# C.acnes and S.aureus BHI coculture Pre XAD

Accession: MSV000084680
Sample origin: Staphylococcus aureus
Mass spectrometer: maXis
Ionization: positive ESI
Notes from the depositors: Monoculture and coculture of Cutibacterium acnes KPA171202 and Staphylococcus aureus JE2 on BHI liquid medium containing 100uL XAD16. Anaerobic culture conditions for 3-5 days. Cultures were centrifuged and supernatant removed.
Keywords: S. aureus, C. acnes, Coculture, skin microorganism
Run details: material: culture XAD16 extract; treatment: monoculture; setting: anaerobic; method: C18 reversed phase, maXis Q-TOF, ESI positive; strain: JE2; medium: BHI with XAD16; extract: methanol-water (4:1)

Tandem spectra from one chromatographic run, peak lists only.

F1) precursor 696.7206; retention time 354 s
201.1227 : 0.10, 229.1540 : 0.15, 244.1291 : 0.09, 245.1127 : 1.00, 246.1171 : 0.09, 342.1801 : 0.10, 455.2613 : 0.10, 473.2760 : 0.13,
583.3214 : 0.29, 584.3222 : 0.11

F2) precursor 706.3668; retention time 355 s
230.1131 : 1.00, 231.1158 : 0.11, 312.1555 : 0.12, 337.2233 : 0.25, 365.2186 : 0.24, 383.2275 : 0.27, 411.2230 : 0.41, 574.2850 : 0.10,
594.3248 : 0.18, 609.3373 : 0.16

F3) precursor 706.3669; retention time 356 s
230.1130 : 1.00, 231.1164 : 0.09, 312.1533 : 0.08, 337.2227 : 0.22, 365.2187 : 0.20, 383.2291 : 0.25, 411.2240 : 0.37, 574.2857 : 0.08,
594.3235 : 0.18, 609.3389 : 0.14

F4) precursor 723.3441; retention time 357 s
212.1024 : 0.23, 229.1536 : 1.00, 230.1585 : 0.14, 289.1009 : 0.17, 343.1959 : 0.07, 360.1393 : 0.17, 439.2898 : 0.14, 440.2507 : 0.33,
441.2523 : 0.08, 534.2184 : 0.19

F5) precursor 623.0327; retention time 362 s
331.9544 : 0.12, 393.9708 : 0.21, 413.9764 : 0.15, 455.9869 : 0.22, 475.9938 : 0.24, 477.9890 : 0.37, 540.0057 : 0.99, 541.0074 : 0.14,
558.0160 : 0.36, 623.0325 : 1.00

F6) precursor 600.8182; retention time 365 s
211.1435 : 0.15, 217.1327 : 0.17, 229.1543 : 0.70, 245.1290 : 0.23, 247.1183 : 0.21, 286.1751 : 0.25, 312.1567 : 0.21, 383.2279 : 1.00,
384.2311 : 0.20, 411.2232 : 0.30

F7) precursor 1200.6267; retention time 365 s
229.1511 : 0.09, 383.2285 : 1.00, 384.2311 : 0.23, 399.2013 : 0.09, 411.2224 : 0.16, 574.2867 : 0.17, 627.3497 : 0.57, 628.3511 : 0.26,
629.3525 : 0.07, 790.4154 : 0.13

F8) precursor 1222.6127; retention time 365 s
229.1530 : 0.06, 383.2252 : 0.12, 384.2359 : 0.06, 440.2477 : 0.15, 583.3260 : 0.05, 627.3476 : 0.12, 685.3944 : 0.06, 769.3440 : 0.07,
827.4327 : 0.05, 1222.6080 : 1.00

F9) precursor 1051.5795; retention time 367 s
225.1589 : 0.18, 245.1127 : 0.77, 342.1809 : 0.19, 455.2648 : 0.28, 583.3228 : 1.00, 584.3228 : 0.38, 807.4676 : 0.15, 827.4288 : 0.82,
828.4316 : 0.38, 1051.5765 : 0.17

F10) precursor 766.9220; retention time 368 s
227.1027 : 0.28, 344.1813 : 1.00, 381.2113 : 0.29, 409.2068 : 0.80, 480.2807 : 0.23, 508.2752 : 0.91, 509.2793 : 0.26, 583.3215 : 0.67,
584.3256 : 0.19, 607.3426 : 0.32

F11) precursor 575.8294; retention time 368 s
133.0869 : 0.30, 197.1650 : 0.90, 199.1052 : 0.47, 215.1374 : 0.33, 225.1612 : 0.34, 227.1035 : 0.77, 326.2076 : 0.34, 342.1811 : 0.38,
344.1817 : 1.00, 455.2643 : 0.56

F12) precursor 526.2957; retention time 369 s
197.1641 : 0.23, 229.1534 : 0.12, 245.1145 : 1.00, 342.1817 : 0.52, 343.1875 : 0.11, 410.1707 : 0.12, 427.2687 : 0.20, 455.2658 : 0.32,
523.2514 : 0.25, 524.2567 : 0.11

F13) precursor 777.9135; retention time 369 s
169.1347 : 0.17, 244.1272 : 0.23, 344.1839 : 0.46, 381.2119 : 0.19, 409.2090 : 0.71, 410.2143 : 0.18, 411.1855 : 0.28, 508.2757 : 1.00,
509.2767 : 0.34, 607.3457 : 0.39

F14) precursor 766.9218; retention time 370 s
169.1326 : 0.20, 227.1035 : 0.24, 344.1809 : 1.00, 381.2136 : 0.28, 409.2078 : 0.72, 480.2815 : 0.21, 508.2760 : 0.92, 509.2772 : 0.25,
583.3246 : 0.58, 607.3438 : 0.33

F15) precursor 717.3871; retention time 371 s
245.1132 : 1.00, 246.1158 : 0.13, 310.1401 : 0.12, 381.2126 : 0.21, 409.2083 : 0.44, 508.2761 : 0.49, 509.2790 : 0.13, 583.3227 : 0.47,
584.3268 : 0.16, 607.3437 : 0.15

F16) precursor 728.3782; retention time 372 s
169.1333 : 0.23, 229.1535 : 0.32, 245.1135 : 1.00, 310.1376 : 0.26, 381.2135 : 0.53, 409.2077 : 0.87, 440.2420 : 0.19, 480.2787 : 0.30,
508.2735 : 0.77, 509.2778 : 0.20

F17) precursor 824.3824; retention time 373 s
212.1032 : 0.22, 229.1538 : 1.00, 230.1576 : 0.14, 440.2494 : 0.54, 473.1671 : 0.15, 491.1746 : 0.55, 492.1826 : 0.19, 534.2180 : 0.32,
562.2154 : 0.27, 647.3029 : 0.17

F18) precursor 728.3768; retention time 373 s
169.1359 : 0.19, 177.1137 : 0.18, 229.1535 : 0.76, 230.1133 : 0.20, 245.1125 : 1.00, 381.2112 : 0.28, 409.2071 : 0.80, 508.2744 : 0.31,
583.3233 : 0.26, 607.3427 : 0.21

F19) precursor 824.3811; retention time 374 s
212.1020 : 0.15, 229.1548 : 1.00, 440.2486 : 0.45, 441.2524 : 0.17, 473.1653 : 0.18, 491.1768 : 0.59, 492.1783 : 0.16, 534.2204 : 0.22,
562.2137 : 0.35, 647.2993 : 0.13

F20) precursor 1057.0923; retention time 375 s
245.1134 : 1.00, 246.1134 : 0.14, 344.1818 : 0.08, 373.1621 : 0.11, 440.2610 : 0.08, 486.2630 : 0.07, 583.3196 : 0.50, 827.4305 : 0.30,
828.4421 : 0.14, 1032.6112 : 0.08

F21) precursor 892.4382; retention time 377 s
215.1384 : 0.28, 222.1228 : 0.85, 229.1532 : 0.38, 245.1146 : 0.28, 250.1192 : 0.71, 284.1238 : 0.75, 397.2047 : 0.58, 496.2754 : 0.37,
643.3260 : 1.00, 644.3329 : 0.38

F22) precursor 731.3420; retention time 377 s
162.0751 : 0.11, 212.1036 : 0.28, 229.1549 : 1.00, 230.1585 : 0.14, 245.1120 : 0.09, 305.0961 : 0.16, 376.1332 : 0.16, 440.2529 : 0.34,
441.2552 : 0.12, 534.2201 : 0.22

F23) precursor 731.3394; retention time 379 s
133.0844 : 0.19, 177.1118 : 0.32, 212.1024 : 0.13, 229.1537 : 1.00, 230.1570 : 0.14, 245.1143 : 0.21, 344.1826 : 0.21, 440.2515 : 0.40,
534.2178 : 0.18, 583.3260 : 0.11

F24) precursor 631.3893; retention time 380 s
101.0595 : 0.16, 131.0726 : 0.21, 133.0857 : 1.00, 175.0924 : 0.20, 177.1115 : 0.48, 217.1264 : 0.18, 221.1388 : 0.22, 229.1592 : 0.18,
235.1544 : 0.18, 244.1312 : 0.22

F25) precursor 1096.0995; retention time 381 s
227.1015 : 0.17, 245.1160 : 0.16, 344.1812 : 1.00, 345.1851 : 0.12, 472.2438 : 0.13, 583.3236 : 0.13, 848.4388 : 0.16, 926.5092 : 0.19,
927.5059 : 0.13, 948.4820 : 0.21

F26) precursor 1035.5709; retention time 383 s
245.1135 : 1.00, 246.1146 : 0.16, 373.1740 : 0.08, 583.3238 : 0.36, 584.3252 : 0.08, 638.3492 : 0.11, 827.4274 : 0.28, 828.4371 : 0.12,
848.4473 : 0.09, 1032.6129 : 0.08

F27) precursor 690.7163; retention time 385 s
133.0843 : 0.27, 177.1112 : 0.22, 212.1039 : 0.16, 227.0657 : 0.23, 229.1550 : 0.58, 245.1134 : 1.00, 246.1137 : 0.16, 406.1935 : 0.35,
455.2656 : 0.15, 583.3237 : 0.39

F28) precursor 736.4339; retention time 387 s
129.0941 : 0.03, 131.0701 : 0.02, 133.0855 : 0.11, 177.1113 : 0.05, 229.1539 : 0.03, 307.1250 : 0.16, 308.1329 : 0.02, 406.1940 : 1.00,
407.1994 : 0.21, 408.2008 : 0.05

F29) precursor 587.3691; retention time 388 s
133.0855 : 1.00, 177.1127 : 0.88, 183.1465 : 0.30, 191.1268 : 0.30, 211.1421 : 0.50, 221.1372 : 0.24, 229.1561 : 0.32, 231.1237 : 0.63,
259.1202 : 0.28, 583.3188 : 0.22

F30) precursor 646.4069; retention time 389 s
133.0851 : 1.00, 147.1031 : 0.32, 177.1125 : 0.87, 191.1263 : 0.27, 215.1372 : 0.27, 229.1532 : 0.21, 244.1354 : 0.23, 245.1116 : 0.36,
255.1107 : 0.25, 644.0087 : 0.33

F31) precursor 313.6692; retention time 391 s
109.1028 : 0.04, 116.0709 : 0.16, 178.0597 : 0.11, 202.1081 : 0.04, 205.0703 : 0.10, 206.0562 : 0.30, 207.0580 : 0.07, 273.1342 : 1.00,
274.1403 : 0.13, 301.1291 : 0.09

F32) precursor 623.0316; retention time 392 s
273.1336 : 0.22, 393.9691 : 0.22, 413.9752 : 0.16, 415.9712 : 0.17, 455.9861 : 0.20, 475.9933 : 0.28, 477.9888 : 0.36, 540.0055 : 1.00,
558.0145 : 0.33, 623.0313 : 0.97

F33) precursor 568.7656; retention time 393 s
133.0855 : 0.39, 169.0969 : 0.19, 177.1127 : 0.37, 186.1237 : 1.00, 201.1231 : 0.32, 214.1175 : 0.22, 284.1240 : 0.82, 312.1544 : 0.38,
369.2133 : 0.20, 397.2088 : 0.39

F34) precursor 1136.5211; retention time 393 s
284.1254 : 0.26, 326.2095 : 0.25, 397.2062 : 0.51, 610.3170 : 0.25, 825.4384 : 0.49, 826.4421 : 0.25, 923.4114 : 1.00, 924.4124 : 0.40,
1038.5465 : 0.25, 1136.5217 : 0.90

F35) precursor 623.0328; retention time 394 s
273.1335 : 0.18, 393.9709 : 0.22, 413.9753 : 0.13, 415.9708 : 0.14, 455.9869 : 0.21, 475.9932 : 0.25, 477.9900 : 0.39, 540.0057 : 1.00,
558.0146 : 0.36, 623.0326 : 0.97

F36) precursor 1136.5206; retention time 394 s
397.2067 : 0.54, 496.2766 : 0.18, 610.3156 : 0.30, 709.3879 : 0.19, 825.4387 : 0.44, 826.4455 : 0.20, 923.4102 : 0.95, 924.4084 : 0.42,
1038.5504 : 0.31, 1136.5244 : 1.00

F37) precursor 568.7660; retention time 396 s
133.0858 : 0.15, 186.1229 : 1.00, 201.1231 : 0.36, 214.1183 : 0.19, 284.1239 : 0.69, 285.1273 : 0.13, 312.1540 : 0.33, 369.2129 : 0.18,
397.2068 : 0.41, 496.2760 : 0.18

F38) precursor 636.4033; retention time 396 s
129.0901 : 0.11, 133.0856 : 1.00, 147.1013 : 0.21, 173.1153 : 0.11, 177.1111 : 0.52, 191.1273 : 0.19, 199.0955 : 0.10, 217.1263 : 0.10,
221.1373 : 0.14, 349.1732 : 0.13

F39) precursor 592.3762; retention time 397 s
101.0619 : 0.19, 133.0853 : 1.00, 147.1002 : 0.26, 173.1164 : 0.17, 177.1105 : 0.76, 187.1078 : 0.31, 191.1272 : 0.17, 221.1388 : 0.19,
309.1434 : 0.32, 366.1645 : 0.30

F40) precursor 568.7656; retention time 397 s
169.0971 : 0.20, 186.1234 : 1.00, 201.1231 : 0.35, 214.1177 : 0.23, 284.1240 : 0.64, 285.1269 : 0.12, 312.1562 : 0.31, 369.2137 : 0.22,
397.2079 : 0.46, 496.2766 : 0.17

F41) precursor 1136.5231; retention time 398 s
284.1225 : 0.24, 397.2103 : 0.40, 496.2754 : 0.30, 610.3217 : 0.22, 709.3874 : 0.29, 825.4362 : 0.57, 923.4119 : 1.00, 924.4159 : 0.45,
1038.5439 : 0.21, 1136.5209 : 0.96

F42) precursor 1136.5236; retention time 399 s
284.1240 : 0.21, 397.2080 : 0.37, 496.2783 : 0.38, 610.3206 : 0.24, 709.3831 : 0.28, 825.4384 : 0.54, 826.4381 : 0.23, 923.4116 : 1.00,
924.4119 : 0.39, 1136.5187 : 0.98

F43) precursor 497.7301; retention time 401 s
116.0711 : 1.00, 133.0855 : 0.64, 136.0745 : 0.56, 177.1116 : 0.41, 233.1276 : 0.54, 244.0914 : 0.44, 248.0884 : 0.32, 261.1247 : 0.22,
279.1365 : 0.30, 359.1201 : 0.70

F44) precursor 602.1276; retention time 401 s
124.0799 : 0.16, 129.0909 : 0.15, 133.0857 : 1.00, 146.0947 : 0.17, 147.1006 : 0.18, 177.1111 : 0.68, 191.1274 : 0.21, 199.0957 : 0.17,
235.1521 : 0.14, 263.1378 : 0.14

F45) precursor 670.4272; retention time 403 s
124.0811 : 0.12, 129.0907 : 0.12, 133.0858 : 1.00, 146.0934 : 0.12, 147.1013 : 0.09, 173.1150 : 0.09, 177.1114 : 0.61, 191.1282 : 0.12,
221.1377 : 0.16, 235.1521 : 0.12

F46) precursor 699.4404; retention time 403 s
129.0910 : 0.17, 133.0856 : 1.00, 146.0933 : 0.11, 147.1023 : 0.18, 173.1147 : 0.12, 177.1124 : 0.66, 191.1267 : 0.35, 221.1389 : 0.17,
229.1533 : 0.13, 235.1516 : 0.15

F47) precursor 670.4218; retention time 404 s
102.0682 : 0.22, 129.0900 : 0.15, 131.0880 : 0.16, 133.0859 : 1.00, 146.0944 : 0.14, 147.1012 : 0.22, 153.1015 : 0.14, 177.1121 : 0.66,
191.1271 : 0.19, 221.1374 : 0.14

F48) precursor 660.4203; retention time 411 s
129.0912 : 0.19, 131.0879 : 0.15, 133.0858 : 1.00, 147.1008 : 0.21, 177.1118 : 0.72, 180.1056 : 0.14, 191.1270 : 0.24, 221.1368 : 0.15,
245.1134 : 0.90, 267.1338 : 0.24

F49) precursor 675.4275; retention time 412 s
129.0905 : 0.06, 131.0883 : 0.07, 133.0858 : 0.44, 146.0924 : 0.08, 147.1012 : 0.10, 173.0970 : 0.05, 177.1121 : 0.30, 191.1270 : 0.10,
221.1378 : 0.08, 673.3505 : 1.00

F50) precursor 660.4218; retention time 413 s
129.0904 : 0.15, 131.0887 : 0.22, 133.0859 : 1.00, 146.0931 : 0.16, 147.1006 : 0.19, 177.1119 : 0.72, 191.1273 : 0.25, 235.1553 : 0.16,
245.1125 : 0.78, 267.1337 : 0.20

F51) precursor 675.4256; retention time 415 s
131.0884 : 0.04, 133.0859 : 0.24, 146.0951 : 0.04, 147.1012 : 0.03, 173.0971 : 0.04, 177.1117 : 0.17, 191.1289 : 0.06, 221.1373 : 0.05,
545.2905 : 0.04, 673.3499 : 1.00

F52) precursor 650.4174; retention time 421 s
129.0909 : 0.17, 131.0887 : 0.18, 133.0856 : 1.00, 147.1006 : 0.27, 173.1148 : 0.16, 175.1137 : 0.15, 177.1120 : 0.61, 191.1279 : 0.27,
229.1531 : 0.32, 235.1528 : 0.15

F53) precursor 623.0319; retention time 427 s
133.0859 : 0.13, 393.9718 : 0.20, 413.9776 : 0.13, 455.9857 : 0.18, 475.9957 : 0.19, 477.9897 : 0.37, 540.0053 : 0.95, 541.0074 : 0.13,
558.0161 : 0.31, 623.0318 : 1.00

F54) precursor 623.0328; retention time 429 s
133.0852 : 0.16, 393.9701 : 0.23, 413.9759 : 0.12, 415.9709 : 0.15, 455.9866 : 0.19, 475.9935 : 0.22, 477.9884 : 0.38, 540.0058 : 0.98,
558.0157 : 0.29, 623.0317 : 1.00

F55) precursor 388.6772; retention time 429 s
136.0746 : 0.67, 137.0794 : 0.10, 159.0767 : 0.24, 185.0930 : 0.12, 187.0712 : 0.08, 197.1272 : 0.94, 198.1311 : 0.09, 203.1019 : 1.00,
204.1067 : 0.10, 225.1227 : 0.25

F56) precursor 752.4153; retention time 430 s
133.0861 : 1.00, 147.1033 : 0.30, 177.1119 : 0.61, 200.1017 : 0.30, 201.1236 : 0.42, 229.1188 : 0.31, 231.0806 : 0.65, 244.0923 : 0.26,
248.1059 : 0.33, 474.1653 : 0.60

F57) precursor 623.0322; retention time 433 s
133.0856 : 0.14, 393.9698 : 0.21, 413.9769 : 0.14, 415.9725 : 0.15, 455.9868 : 0.22, 475.9925 : 0.22, 477.9884 : 0.40, 540.0060 : 1.00,
558.0165 : 0.35, 623.0316 : 0.92

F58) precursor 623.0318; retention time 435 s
393.9705 : 0.23, 413.9780 : 0.12, 415.9721 : 0.12, 455.9874 : 0.17, 475.9942 : 0.20, 477.9887 : 0.38, 540.0069 : 1.00, 541.0091 : 0.12,
558.0175 : 0.32, 623.0308 : 0.93

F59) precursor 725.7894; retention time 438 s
129.0902 : 0.19, 131.0878 : 0.16, 133.0860 : 1.00, 147.1011 : 0.29, 173.1142 : 0.13, 177.1115 : 0.63, 180.1059 : 0.17, 191.1261 : 0.23,
235.1542 : 0.13, 253.1617 : 0.13

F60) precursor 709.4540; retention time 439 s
129.0903 : 0.22, 133.0853 : 1.00, 147.1001 : 0.32, 153.1029 : 0.18, 171.0999 : 0.16, 173.1158 : 0.21, 177.1121 : 0.69, 191.1271 : 0.31,
202.1183 : 0.23, 235.1564 : 0.18
